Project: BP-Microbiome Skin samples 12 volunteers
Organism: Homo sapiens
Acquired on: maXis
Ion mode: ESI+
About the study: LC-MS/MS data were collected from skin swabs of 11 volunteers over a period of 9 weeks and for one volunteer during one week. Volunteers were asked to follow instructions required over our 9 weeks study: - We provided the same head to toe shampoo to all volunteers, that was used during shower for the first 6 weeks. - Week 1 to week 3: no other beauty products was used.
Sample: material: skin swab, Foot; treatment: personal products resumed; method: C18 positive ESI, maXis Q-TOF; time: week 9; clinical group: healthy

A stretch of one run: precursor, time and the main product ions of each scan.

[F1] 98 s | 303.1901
[113.0650, 552],[114.0946, 684],[118.0934, 749],[125.0564, 815],[132.0977, 513],[133.0935, 644],[172.0561, 131],[173.0929, 381],[176.9377, 999],[192.0694, 605],[201.1868, 381],[216.8534, 460],[234.1464, 592],[243.0323, 736],[251.1472, 868],[262.0982, 486],[263.0775, 934],[267.1591, 605],[271.1837, 500],[273.0628, 565],[275.0604, 263],[284.9462, 513],[286.1623, 579],[286.2800, 684],[295.2661, 79]

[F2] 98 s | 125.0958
[88.9287, 513],[89.9439, 522],[107.0674, 720],[125.0943, 999]

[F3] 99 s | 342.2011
[80.9805, 451],[105.0345, 555],[109.0450, 44],[114.0936, 999],[115.0970, 422],[136.0730, 496],[181.0870, 762],[183.0962, 770],[188.2018, 44],[202.1044, 414],[236.9932, 518],[245.0417, 363],[255.0563, 377],[270.0230, 414],[284.2119, 414],[299.2007, 303],[313.1448, 474],[326.0266, 296],[327.1871, 407],[328.0758, 289]

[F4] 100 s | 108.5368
[77.9959, 999],[90.9440, 968],[96.0080, 874]

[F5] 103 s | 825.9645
[181.0923, 281],[228.8925, 443],[245.8857, 293],[247.9349, 256],[269.9805, 269],[286.8859, 206],[299.9299, 287],[332.1572, 356],[335.9030, 368],[337.8984, 281],[414.9549, 206],[471.9113, 275],[487.0065, 212],[498.9944, 225],[506.0666, 225],[515.3028, 343],[519.0732, 262],[530.2242, 350],[542.4981, 518],[561.9288, 293],[583.9318, 325],[583.9703, 231],[604.9319, 325],[633.8278, 206],[675.9291, 337],[682.4724, 237],[687.0502, 275],[693.9350, 375],[701.6543, 262],[702.0018, 231],[713.9506, 281],[715.2313, 219],[723.0678, 406],[737.0652, 281],[821.0175, 250],[825.9591, 999]

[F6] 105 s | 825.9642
[185.9097, 261],[245.8950, 194],[263.9069, 178],[272.0684, 303],[335.9066, 230],[357.9083, 209],[358.9169, 167],[370.1245, 220],[379.7668, 167],[411.9435, 298],[433.9323, 173],[467.9465, 235],[479.9385, 356],[492.9468, 230],[504.7169, 450],[553.0453, 293],[563.6613, 246],[582.9378, 188],[583.9221, 167],[584.9121, 173],[602.7726, 267],[618.7984, 178],[622.0268, 183],[650.1519, 188],[666.8685, 167],[682.1140, 261],[693.9515, 261],[694.9407, 209],[699.1078, 173],[704.9543, 225],[712.1349, 220],[735.0641, 167],[788.7982, 241],[822.4306, 162],[823.1091, 178],[825.9697, 999]

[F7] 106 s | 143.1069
[83.0200, 289],[88.0330, 558],[98.9777, 296],[100.0287, 379],[125.0654, 372],[125.0943, 606],[125.1165, 310],[143.1088, 999]

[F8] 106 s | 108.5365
[86.9248, 579],[87.0088, 999],[96.0090, 933],[99.0173, 355],[99.8777, 329]

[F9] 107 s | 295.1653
[86.0983, 716],[120.0762, 374],[121.8669, 219],[140.9462, 39],[154.0651, 297],[167.0577, 329],[179.1020, 329],[181.0842, 644],[182.0797, 999],[224.1354, 284],[270.1535, 110],[277.1083, 200],[277.1976, 168],[279.1273, 180],[293.1078, 329],[295.1617, 896]

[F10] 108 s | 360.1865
[105.0324, 496],[132.1091, 546],[134.0838, 431],[146.0613, 144],[163.0730, 999],[185.0866, 216],[199.0608, 668],[200.1336, 395],[213.0470, 302],[222.1221, 316],[227.1734, 359],[231.0962, 639],[243.1284, 280],[269.0568, 367],[279.1904, 417],[307.1859, 266],[313.2079, 266],[317.0262, 309],[322.9040, 288],[326.1736, 525],[332.9147, 259],[344.1579, 244],[349.1805, 331]

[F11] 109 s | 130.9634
[86.1001, 999],[89.0608, 940],[89.0956, 306],[111.0238, 635]

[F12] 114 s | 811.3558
[110.0708, 255],[136.0778, 179],[175.0732, 239],[188.1063, 259],[233.1286, 175],[258.1118, 235],[281.1204, 171],[288.9874, 183],[317.1679, 271],[325.1299, 223],[329.1461, 215],[341.0966, 195],[381.1822, 175],[426.1985, 195],[431.2985, 247],[432.1990, 243],[455.1941, 255],[472.2223, 183],[490.2432, 279],[492.9514, 199],[499.5897, 163],[508.2470, 434],[512.8284, 235],[516.9874, 175],[518.2628, 235],[536.2884, 322],[536.9883, 167],[581.0532, 207],[613.6122, 183],[621.2686, 195],[705.0759, 171],[728.6593, 279],[749.3674, 207],[759.1290, 191],[766.0569, 191],[811.3580, 999]
